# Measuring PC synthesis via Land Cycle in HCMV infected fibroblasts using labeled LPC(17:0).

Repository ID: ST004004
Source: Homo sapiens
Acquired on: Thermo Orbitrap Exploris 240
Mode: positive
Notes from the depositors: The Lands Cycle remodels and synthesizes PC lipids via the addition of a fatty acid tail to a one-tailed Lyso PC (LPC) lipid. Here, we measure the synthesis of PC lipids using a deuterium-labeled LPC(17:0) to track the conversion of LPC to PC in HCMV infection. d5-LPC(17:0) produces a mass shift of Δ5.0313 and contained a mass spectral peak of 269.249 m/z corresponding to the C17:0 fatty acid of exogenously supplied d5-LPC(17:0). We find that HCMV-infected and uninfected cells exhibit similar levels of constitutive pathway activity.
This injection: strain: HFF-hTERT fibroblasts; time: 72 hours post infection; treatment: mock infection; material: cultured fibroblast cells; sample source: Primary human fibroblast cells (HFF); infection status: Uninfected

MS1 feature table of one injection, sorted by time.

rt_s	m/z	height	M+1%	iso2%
991	981.8673	9.8e4	-	-
991	946.8788	6.3e4	-	-
991	978.8489	5.6e4	-	-
991	972.8949	5.1e4	-	-
998	558.4220	7.6e4	-	-
1000	257.2668	5.2e5	-	-
1008	574.3163	5.3e4	-	-
1008	962.9079	6.3e4	56	-
1009	396.2285	5.6e4	-	-
1012	656.5824	3.7e5	-	-
1012	498.3999	1.4e5	29	-
1012	521.4393	9.4e4	-	-
1012	465.3767	5.2e4	-	-
1012	497.3816	1.2e5	-	-
1012	548.3582	1.1e5	-	-
1013	506.4203	7.3e4	-	-
1014	503.3561	1.4e5	21	-
1015	223.0637	5.3e4	-	-
1017	506.3476	9.5e4	-	-
1018	470.2232	5.8e4	-	-
1021	512.2641	5.9e4	-	-
1022	573.4919	5.5e4	-	-
1026	740.6765	9.1e4	-	-
1026	962.9074	7.2e4	-	-
1027	285.2981	4.0e5	-	-
1027	684.6136	2.5e5	-	-
1027	471.2141	2.0e5	-	-
1027	409.1622	1.9e5	-	-
1027	526.3163	1.9e5	-	-
1027	987.9139	1.2e5	-	-
1027	934.8785	6.9e4	-	-
1028	907.2600	6.5e4	-	-
1030	611.4135	5.9e4	-	-
1031	449.2728	5.4e4	-	-
1032	662.6080	7.9e4	-	-
1032	665.3083	7.3e4	-	-
1034	554.3477	7.9e4	48	-
1039	532.2751	5.9e4	-	-
1039	399.3664	7.9e4	-	-
1040	225.1962	8.2e4	-	-
